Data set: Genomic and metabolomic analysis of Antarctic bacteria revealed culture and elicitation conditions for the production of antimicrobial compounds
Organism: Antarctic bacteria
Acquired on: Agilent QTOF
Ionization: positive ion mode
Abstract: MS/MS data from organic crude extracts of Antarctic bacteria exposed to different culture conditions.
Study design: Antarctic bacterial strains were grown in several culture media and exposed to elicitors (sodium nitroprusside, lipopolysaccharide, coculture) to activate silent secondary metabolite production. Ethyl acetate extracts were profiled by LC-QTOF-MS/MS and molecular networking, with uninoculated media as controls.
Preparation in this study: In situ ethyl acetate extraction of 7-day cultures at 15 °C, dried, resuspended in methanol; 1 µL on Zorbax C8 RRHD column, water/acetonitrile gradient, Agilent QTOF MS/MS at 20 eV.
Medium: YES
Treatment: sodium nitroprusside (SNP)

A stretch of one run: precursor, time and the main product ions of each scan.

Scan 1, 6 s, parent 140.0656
strong (>30%): 140.0681 96.0782
medium (5-30%): 74.0953 56.9630 82.0635 81.0556 53.0005 96.9244
weak (<5%): 97.9730 57.9317 80.9980 97.0832 113.9627

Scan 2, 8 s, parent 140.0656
strong (>30%): 140.0670 96.0785
medium (5-30%): 97.0807 72.9375 54.0366
weak (<5%): 84.0394 96.9234 111.8880 81.0534 100.8914 57.9337 80.9941 68.9742 122.9479 95.9723

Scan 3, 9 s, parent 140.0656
strong (>30%): 96.0787 140.0676 81.0555 82.0631 70.0616 96.9264
medium (5-30%): 94.0478 55.0519 58.0628 84.9979 70.9577 124.8946 83.9304 122.9414

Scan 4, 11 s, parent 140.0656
strong (>30%): 140.0683 96.0788
medium (5-30%): 114.9517 53.0001
weak (<5%): 70.9563 113.9628 94.0621 83.0851 100.0049 112.8845 97.9691 96.9204 80.9978

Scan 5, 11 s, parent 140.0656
strong (>30%): 96.0787 52.9997 140.0671 70.0641
medium (5-30%): 72.9405 96.9176 123.0720 71.9546 110.9550 121.9540 102.0165 56.0522
weak (<5%): 122.9450 67.9344

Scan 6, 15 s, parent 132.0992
strong (>30%): 58.0647
medium (5-30%): 77.0381 59.0713 51.0214

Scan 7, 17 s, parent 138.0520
strong (>30%): 138.0551 94.0664 81.9372 96.0780
medium (5-30%): 92.0481 52.9988 78.0336 81.0529 96.9236 55.9328 66.0337 74.0941 120.0444 72.9368 52.9506 122.9404 113.0315 112.0701
weak (<5%): 96.9340 56.9343 94.9577 97.0799 83.9494 67.9344 95.0566 95.0670 93.0512

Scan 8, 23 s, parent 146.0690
strong (>30%): 107.0303 118.0232 79.0373 95.0436 87.0288 107.0089 95.9869
medium (5-30%): 81.0269 94.0455 109.0356 121.0610

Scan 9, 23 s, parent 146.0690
strong (>30%): 91.0123 77.0222 118.0241 64.0034 108.0480 66.0200 80.0178 67.0128 93.0284 52.0076
medium (5-30%): 51.0091 94.0289 133.0567 94.0464 92.0206 108.0271 81.0166 91.0284 65.0285 120.0368 119.0412 53.0242 52.9972 57.0297 80.0311 117.0260 109.0613 107.0394 54.0168 118.1100 59.0569

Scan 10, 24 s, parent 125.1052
strong (>30%): 109.0562 110.0658 83.0423 82.0341
medium (5-30%): 70.0481 56.0350 54.0171 85.0239 84.0259 97.0566 95.0397 107.0308 81.0277 82.0145 96.0462 111.0676 109.0235
weak (<5%): 95.9880 110.0068 100.0798

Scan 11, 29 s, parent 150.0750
strong (>30%): 108.0179 55.0093 77.0155 119.0069 80.0265 123.0421
medium (5-30%): 53.0191 109.0209 95.0264 119.0189 64.9925 122.0047 54.0013 137.0443 78.0098 94.0149 66.0003 109.0543 80.9848 91.9982 97.0346 54.0107 93.0222 69.0219 121.0583 82.0264 51.9992 133.0219 92.0334 68.0309 69.0345
weak (<5%): 106.0461 78.9931 79.0116 148.0339 81.0099

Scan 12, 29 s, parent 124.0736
strong (>30%): 70.0432 72.0590 83.0393 110.0575 109.0146 96.0557 97.9077 110.0008 82.0412 82.0305
medium (5-30%): 98.9358 82.0033 70.0059 97.0530 56.0284 95.0364 81.9323 108.0185 99.0662 109.0496 96.0234 68.9135 81.0439 94.0413 94.0065 98.0364 71.0469
weak (<5%): 84.0441

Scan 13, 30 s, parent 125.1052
strong (>30%): 109.0633 56.0386
medium (5-30%): 54.0231 110.0657 82.0422 95.0470 80.0392

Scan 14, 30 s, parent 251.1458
strong (>30%): 107.0339 195.0955 223.1421 86.0842 209.9890 136.0593 110.0576 163.9491 233.1177
medium (5-30%): 211.0135 223.0408 209.0039 139.9284 167.1026 191.0990 176.0547 174.9797 122.0544 70.0550 84.9471 166.0474 167.0539 125.0257 169.0854 205.9845 206.9679 234.1053 179.1181 194.1107 172.0602 152.9595 203.0665 207.9740 236.0286 196.9685
weak (<5%): 111.0598

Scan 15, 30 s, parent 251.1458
strong (>30%): 83.0472 110.0569 83.9388 93.0308 107.0349 127.0406 67.9671 82.0389 108.0641
medium (5-30%): 70.0511 60.0702 121.0247 125.0564 97.0629 134.9624 81.0389 97.9761 108.9598 150.0784 111.0594 133.9551 95.0509 84.0321 164.0151 52.9300 174.1028 111.9345 56.0359 161.0876 68.0364 189.1232 163.1039 132.0372
weak (<5%): 91.0453 195.0948

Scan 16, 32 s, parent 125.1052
strong (>30%): 82.0518 125.1076 83.0598 110.0839
medium (5-30%): 70.0642 109.0755 111.0861 101.0371 54.9847 84.0605 95.0651 96.0634
weak (<5%): 55.0496 96.0057 84.0805 57.0584 56.0482 94.0508

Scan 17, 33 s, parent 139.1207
strong (>30%): 109.0564 81.0257 96.0484 56.0326
medium (5-30%): 95.0419 54.0175 123.0700 68.0319 97.0512 55.0238 69.0371 83.0437 110.0600 70.0468
weak (<5%): 82.0397 96.0215 55.0362 57.0357

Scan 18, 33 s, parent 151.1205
strong (>30%): 109.0558 110.0627 70.0476 95.0401
medium (5-30%): 68.0322 80.0306 96.0525 53.0222 121.0547 135.0749 108.0626 67.0231 111.0680 94.0314 54.0176 52.0002 56.0328 69.0388 55.0380 67.0371 52.0131 107.0436 82.0475 94.0458 95.0142 83.0404
weak (<5%): 106.0434 136.0755 93.0499 79.0215 120.0467 105.0222 122.0597 77.0214 58.0496 67.9638

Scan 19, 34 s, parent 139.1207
strong (>30%): 96.0555
medium (5-30%): 109.0589 56.0356 81.0296 110.0668 83.0458 81.0387 70.0515 55.0299 86.0801
weak (<5%): 123.0739 112.0032 85.0233 97.0579

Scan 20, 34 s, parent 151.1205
strong (>30%): 110.0488 57.0192 108.0611 94.9949 84.0269 109.0650 111.9991 84.0553 121.0574 107.0464 95.0427 138.0827 106.0494
medium (5-30%): 92.0350

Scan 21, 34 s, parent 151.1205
strong (>30%): 70.0501 98.0806 69.0175 136.0792 123.0709 109.0651 93.0397 95.0419 84.0277 134.0453 66.0180 93.0281 124.0622 79.0376 123.0399 91.0359 137.0110 122.0670 55.0413 58.0540
medium (5-30%): 110.0459 135.0083 121.0581 126.0687 124.0460 110.0715 68.0358 123.0528 110.0172 113.0184 136.0140 109.0328
weak (<5%): 137.0555

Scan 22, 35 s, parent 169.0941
strong (>30%): 70.0507
medium (5-30%): 113.0215 101.0916 85.0222 139.0268 69.0559 141.0886 110.0644 87.0877 110.9840 141.1180 125.0872 99.0117 125.0572 141.0335 123.0800 71.0546

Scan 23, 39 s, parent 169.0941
strong (>30%): 70.0448
medium (5-30%): 139.0186 72.0232 58.9735 56.0293 109.0514 96.0574 82.0461 69.0465
weak (<5%): 84.0607 138.0514 153.0346 107.0630 128.9931 111.0635 67.0311 58.0074 96.0441 98.9512

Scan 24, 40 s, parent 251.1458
strong (>30%): 110.0466
medium (5-30%): 86.0733 178.1056 82.0307 166.0327 84.9376 167.0343 209.0315 111.0508 195.0867 87.0773 138.0436 223.1279 233.1073 235.0989 95.0365 121.0141 81.0199 179.1155
weak (<5%): 149.0782 83.0365 121.0417 142.0024 207.0860 188.0996 165.0696 139.0553 207.0192 237.0912

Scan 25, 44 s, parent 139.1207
strong (>30%): 113.0815 96.0565 85.0169 52.9787 97.0534
medium (5-30%): 69.0475 56.0271 84.0383 114.0864 109.0536 86.0759 84.0542 83.0361 85.0504 73.0174 110.0569 70.0476 53.0171 99.0013 110.9246 114.0477 100.0853 113.0467 55.9152

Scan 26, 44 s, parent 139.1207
strong (>30%): 96.0452
medium (5-30%): 109.0514 110.0589 70.0425 85.0154 97.0527 83.0369 86.0731 124.0771 123.0644 98.0224 81.0248 73.0188 68.0279
weak (<5%): 71.0391 56.0309 84.0378 126.0107 113.0894 111.0292 52.9833 95.0366

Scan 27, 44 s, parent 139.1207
strong (>30%): 109.0521 81.0227 56.0304 95.0378 96.0429 54.0137 123.0641
medium (5-30%): 70.0450 55.0220 52.9209 82.0274 110.0538 79.0297 84.0380 57.0310 65.0159 51.0048 68.0307 106.0444 59.9764 58.0083 83.0365
weak (<5%): 97.0438 98.0226

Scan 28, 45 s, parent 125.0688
strong (>30%): 53.0203 56.0297 54.9954 75.0004 55.0330 82.0306 51.0019
medium (5-30%): 102.0221 56.9464 57.9123 68.0306

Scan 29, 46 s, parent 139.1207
strong (>30%): 81.0221 96.0449 95.0361 56.0292 54.0145
medium (5-30%): 68.0301 70.0443 109.0508 55.0233 123.0661 67.0194 110.0529 58.0080 65.9593
weak (<5%): 56.9212 82.0270 97.0424

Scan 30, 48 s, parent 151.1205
strong (>30%): 110.0579 109.0523
medium (5-30%): 136.0753 134.0681 111.0663 121.0510 79.0325 55.0364 123.0672 56.0287 109.0142 96.0432 138.0649 137.0583 122.0345 72.9887
weak (<5%): 94.0374 77.0205 126.0668 123.0406

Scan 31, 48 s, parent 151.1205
strong (>30%): 95.0366 109.0516 110.0581 67.0327 121.0507 123.0651 70.0444 136.0748
medium (5-30%): 96.0431 68.0275 108.0541 69.0377 80.0287 54.0137 93.0216 81.0092 56.0267 91.0275 56.9461 55.9137 135.0676 83.0516 66.0250 94.0406 109.0207 53.0210 92.0261 79.0141
weak (<5%): 82.0416 111.0587

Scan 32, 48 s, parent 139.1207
strong (>30%): 81.0219 96.0444 95.0363
medium (5-30%): 54.0139 56.0292 68.0265 55.0218 109.0527 96.0805 69.0331 55.9135
weak (<5%): 111.0295 83.0353

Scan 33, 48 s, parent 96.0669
strong (>30%): 81.0215 56.0281 54.0133 55.0325
medium (5-30%): 56.9432 70.0429 68.9428 82.0302 57.9672 68.0255 55.9143 53.0207 56.9200 57.0353 68.0340 77.0133 78.0092
weak (<5%): 79.0319

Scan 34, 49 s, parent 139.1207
strong (>30%): 96.0452
medium (5-30%): 70.0432 110.0585 111.0672 55.9124 94.0454 98.0293 121.0509 85.0159 98.0219 97.0493 71.0446 54.9822 86.0708 108.0550 109.0520
weak (<5%): 56.0280 80.0260 84.0566 54.0108 52.9776 81.0196 108.0406 85.9842 113.0835

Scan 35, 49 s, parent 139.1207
strong (>30%): 56.0291 55.0203 81.0219 96.0436 95.0392 109.0546 97.0471
medium (5-30%): 54.0149 108.0480 68.0278 110.0515 107.0332 98.0197 57.0475 66.0122 58.0134
weak (<5%): 80.0274

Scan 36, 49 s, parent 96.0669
strong (>30%): 70.0434 56.0299 68.9435 68.0276
medium (5-30%): 56.9440 67.9575 53.0190 55.0369 55.0225 81.0198 82.0027 69.9094 75.0777 70.9246 77.0142 78.0134 82.0173 80.0255 79.0344 54.0182 69.0308 71.0479 57.9660 69.0468 58.0085 54.9675 65.0164 57.0321 58.0435 78.9930
weak (<5%): 58.9736

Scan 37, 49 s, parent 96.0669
strong (>30%): 81.0211 68.0280 68.9426 70.0429 55.0372 57.9663
medium (5-30%): 56.0286 80.9494 54.0163 54.9968 56.9215 69.0298 94.0378 56.9989 82.0431 83.0519 82.0251 67.0209 55.0192

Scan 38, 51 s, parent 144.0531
strong (>30%): 118.0163 117.0219
medium (5-30%): 144.0546 90.0120 93.0239 132.0432 91.0337 63.9991 91.0080 63.0024
weak (<5%): 128.0240 120.0199 54.9848 127.0300 77.0165 117.0501 119.0175

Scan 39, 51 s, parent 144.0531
strong (>30%): 63.9984 118.0154
medium (5-30%): 91.0082 77.0176 63.0027 90.0126 91.0351 52.0005 131.0347 65.0169 132.0458 93.0261
weak (<5%): 117.0325 75.9984 116.0375 92.0089 67.0133 104.0275 80.0293 103.0032 78.0134 73.9972

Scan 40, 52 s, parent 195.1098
strong (>30%): 70.0545 98.0480
medium (5-30%): 113.0936 71.0554
weak (<5%): 84.0328 100.0641 151.1105 87.0015 86.0848 56.0379 68.0368
